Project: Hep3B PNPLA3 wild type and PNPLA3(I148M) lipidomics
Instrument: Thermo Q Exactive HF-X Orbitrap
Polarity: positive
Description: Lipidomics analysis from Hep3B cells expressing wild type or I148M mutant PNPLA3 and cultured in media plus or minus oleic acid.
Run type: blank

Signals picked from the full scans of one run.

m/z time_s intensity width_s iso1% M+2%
774.671 1327 2.0e5 170 58 -
684.612 1328 2.0e6 438 - -
283.283 1328 2.0e5 124 - -
262.050 1331 2.6e5 12 - -
704.658 1332 2.1e5 48 - -
328.285 1332 2.6e5 110 - -
302.269 1333 2.3e5 50 - -
481.444 1334 3.7e5 198 - -
725.654 1336 3.5e5 151 - -
298.274 1336 2.2e5 252 - -
775.710 1340 2.1e5 111 - -
400.321 1341 4.8e5 365 26 -
314.325 1341 3.7e5 345 - -
696.220 1341 2.0e5 151 - -
937.005 1342 2.2e5 69 - -
214.491 1342 2.9e5 17 - -
341.305 1344 2.3e5 356 - -
593.569 1345 2.8e5 89 - -
384.347 1346 3.5e5 318 - -
680.638 1346 3.1e5 141 - -
800.723 1348 2.2e5 33 - -
720.652 1350 3.3e5 54 - -
269.247 1350 2.2e5 268 - -
936.892 1351 4.9e5 6 73 -
717.612 1353 9.7e5 351 - -
537.506 1353 4.1e5 205 - -
419.315 1354 1.8e6 327 - -
418.331 1354 2.3e5 146 - -
718.646 1355 2.0e6 462 - -
547.288 1356 2.9e5 236 - -
415.211 1356 2.5e5 192 - -
214.488 1357 2.7e5 7 - -
565.538 1358 3.3e5 66 - -
202.144 1358 2.0e5 173 - -
420.319 1359 6.5e5 279 - -
679.635 1359 5.8e5 371 - -
727.669 1359 4.4e5 299 - -
745.697 1359 2.4e5 23 - -
621.600 1359 2.1e5 124 - -
773.689 1360 2.5e5 46 - -
604.384 1361 2.9e5 62 - -
406.329 1363 3.5e5 554 - -
1107.026 1363 3.1e5 4 49 -
664.643 1366 3.6e5 226 - -
609.564 1366 2.0e5 50 - -
640.586 1367 3.5e5 254 - -
239.164 1369 2.0e5 281 - -
539.312 1373 2.4e5 231 - -
744.644 1373 2.0e5 206 - -
500.168 1375 2.0e5 120 - -
737.510 1377 2.0e5 86 - -
831.773 1380 2.4e5 52 - -
234.097 1382 1.1e6 365 - -
313.143 1384 8.1e5 253 - -
283.263 1389 2.0e5 123 - -
438.227 1390 4.5e5 325 - -
1135.057 1391 3.7e5 5 85 -
384.296 1392 2.1e5 150 - -
214.488 1393 3.0e5 57 - -
232.154 1393 2.5e5 284 - -
285.242 1399 4.9e5 345 - -
732.662 1402 2.0e5 19 - -
228.196 1403 3.4e5 459 - -
452.322 1403 3.4e5 230 - -
226.180 1403 2.6e5 222 - -
202.180 1403 2.5e5 135 - -
646.633 1405 2.0e5 9 - -
391.284 1406 7.5e5 319 - -
718.617 1407 3.7e5 315 - -
314.147 1410 2.7e5 164 - -
276.119 1411 3.0e5 492 - -
493.477 1411 2.4e5 199 - -
388.342 1414 2.3e5 53 - -
937.005 1417 2.0e5 51 - -
279.159 1419 3.0e5 146 - -
478.316 1419 2.1e5 135 - -
728.673 1420 2.6e5 52 - -
1163.089 1422 2.0e5 7 - -
214.490 1423 2.8e5 13 - -
433.331 1423 2.1e5 118 - -
492.368 1428 2.0e5 61 - -
675.622 1428 2.0e5 104 - -
684.661 1430 2.4e5 22 - -
700.607 1432 1.2e6 449 - -
726.691 1435 7.1e5 580 - -
546.285 1435 7.0e5 270 - -
745.695 1436 2.6e5 11 - -
500.379 1436 2.6e5 57 - -
683.608 1437 3.5e6 492 - -
666.602 1437 1.6e6 433 - -
683.657 1437 1.4e6 478 - -
645.629 1437 3.9e5 58 45 -
371.316 1437 3.6e5 314 - -
549.541 1437 2.0e5 88 - -
539.447 1438 4.5e5 206 - -
830.770 1438 3.8e5 450 - -
279.093 1440 3.1e5 153 - -
965.036 1442 2.0e5 178 - -
549.482 1444 2.3e5 142 - -
231.159 1445 2.2e5 150 - -
759.673 1446 1.3e6 388 - -
399.251 1446 3.7e5 84 - -
364.342 1446 2.9e5 49 - -
791.592 1446 2.2e5 20 - -
774.707 1447 3.4e5 83 - -
647.645 1447 2.3e5 32 - -
1042.940 1447 2.2e5 85 - -
595.508 1448 4.2e5 197 - -
272.155 1450 2.5e5 53 - -
701.691 1452 2.6e5 221 - -
565.462 1452 2.1e5 76 - -
758.677 1452 3.9e5 99 - -
442.337 1453 3.2e5 68 - -
775.710 1453 2.2e5 91 - -
251.185 1453 2.0e5 57 - -
699.604 1455 2.3e6 446 - -
256.263 1456 6.0e5 365 - -
331.209 1456 2.2e5 197 - -
699.638 1457 2.0e5 54 - -
402.337 1459 2.4e5 85 - -
518.259 1459 2.2e5 66 - -
282.279 1460 9.0e5 421 - -
394.353 1460 5.6e5 961 - -
228.232 1460 2.2e5 29 - -
797.688 1462 2.1e5 282 - -
303.180 1462 2.0e5 78 - -
393.298 1463 2.0e5 185 - -
668.617 1467 1.6e6 445 - -
760.674 1467 4.3e5 11 - -
739.703 1467 3.8e5 37 - -
392.288 1467 2.4e5 45 - -
725.688 1468 1.4e6 625 - -
408.368 1468 4.8e5 759 - -
509.475 1468 4.7e5 215 - -
667.661 1468 4.3e5 127 - -
525.470 1468 2.6e5 88 - -
705.634 1468 2.5e5 19 - -
607.546 1468 2.2e5 27 - -
214.485 1469 2.9e5 19 - -
280.097 1469 2.6e5 62 - -
273.185 1470 6.9e5 291 - -
774.671 1470 2.1e5 92 - -
521.509 1472 2.7e5 155 - -
635.577 1472 2.1e5 36 - -
285.131 1475 5.3e5 227 - -
663.640 1476 7.3e5 417 - -
658.596 1478 1.1e6 448 - -
981.859 1478 2.8e5 49 - -
745.656 1479 6.6e6 718 48 -
313.321 1479 1.4e6 673 - -
213.110 1479 4.7e5 289 - -
577.573 1479 2.2e5 28 - -
748.666 1479 2.1e5 28 - -
327.078 1479 2.0e5 21 - -
704.630 1480 1.2e6 697 - -
740.704 1480 2.4e5 74 - -
697.646 1483 2.8e5 71 37 -
271.151 1483 1.7e6 606 - -
761.697 1483 4.0e5 409 - -
568.481 1483 2.4e5 126 - -
214.488 1487 3.0e5 18 - -
651.572 1489 2.4e5 145 - -
517.256 1490 3.9e5 173 - -
659.600 1490 3.3e5 27 - -
343.173 1490 5.3e5 567 - -
567.477 1490 4.9e5 225 - -
551.483 1490 4.0e5 173 - -
703.626 1491 4.9e6 579 - -
211.133 1491 7.2e5 411 - -
579.515 1491 3.1e5 118 - -
747.662 1492 8.8e5 580 - -
686.653 1497 3.3e5 87 - -
424.363 1498 5.2e5 86 29 -
504.041 1498 8.7e5 6 30 37
547.072 1498 2.8e5 7 - -
204.098 1499 5.7e5 727 - -
523.452 1499 3.1e5 38 - -
708.493 1500 2.5e5 6 - -
213.087 1501 1.6e6 4 10 -
441.297 1501 6.0e5 16 - -
731.664 1501 3.0e5 17 - -
261.131 1501 2.9e5 11 - -
413.266 1501 2.9e5 9 - -
335.125 1501 2.8e5 43 - -
533.341 1501 2.8e5 3 - -
508.996 1501 2.2e5 6 - -
511.328 1501 2.0e5 4 - -
226.952 1502 4.4e6 5 4 -
294.939 1502 1.3e6 5 - -
217.105 1502 1.1e6 729 - -
362.926 1502 1.0e6 5 - -
430.914 1502 9.9e5 5 - -
215.125 1502 6.3e5 45 - -
739.571 1502 6.2e5 54 46 -
498.901 1502 5.0e5 5 - -
566.888 1502 3.7e5 4 - -
643.407 1502 2.7e5 3 60 -
577.367 1502 2.6e5 4 - -
702.863 1502 2.6e5 3 - -
621.394 1502 2.5e5 5 - -
295.957 1502 2.3e5 6 - -
634.876 1502 2.3e5 4 - -
457.272 1502 2.3e5 6 - -
277.910 1502 2.3e5 9 - -
687.433 1502 2.2e5 4 - -
665.420 1502 2.0e5 5 - -
288.922 1503 1.2e6 6 - -
272.944 1503 8.1e5 5 13 13
242.926 1503 7.8e5 4 - -
220.935 1503 7.7e5 6 - -
356.909 1503 5.8e5 5 - -
424.897 1503 4.8e5 5 - -
340.932 1503 4.5e5 5 - -
310.913 1503 3.1e5 4 - -
378.900 1503 3.0e5 4 - -
408.919 1503 2.9e5 5 - -
233.078 1503 2.5e5 17 - -
492.884 1503 2.4e5 5 - -
446.888 1503 2.4e5 5 - -
304.896 1503 2.3e5 5 - -
351.099 1503 2.1e5 5 - -
709.445 1503 2.1e5 4 - -
476.907 1503 2.0e5 5 - -
249.155 1504 8.5e5 6 17 -
265.132 1504 6.1e5 12 - -
204.957 1504 4.0e5 5 - -
213.005 1504 3.5e5 7 - -
261.961 1504 3.2e5 6 - -
273.062 1504 2.8e5 6 - -
247.139 1504 2.4e5 7 - -
230.124 1505 1.4e6 7 12 14
211.093 1505 5.1e5 10 - -
261.066 1507 4.1e5 6 - -
275.118 1507 2.7e5 6 - -
246.101 1509 2.6e6 13 10 -
205.075 1509 5.8e5 16 7 -
573.900 1509 4.1e5 4 - -
260.154 1509 2.4e5 12 12 -
203.059 1509 2.1e5 13 - -
285.217 1510 5.7e5 7 14 -
244.086 1510 4.1e5 13 10 -
335.033 1510 2.1e5 9 - -
227.070 1511 3.9e6 16 10 -
241.122 1511 3.0e5 13 14 -
316.002 1512 6.5e5 14 8 -
323.932 1512 2.2e5 26 - -
228.008 1513 2.2e5 26 - -
225.055 1514 2.2e5 17 11 -
226.012 1516 5.4e5 28 - -
296.971 1516 4.5e5 19 9 -
208.039 1517 1.8e6 26 8 -
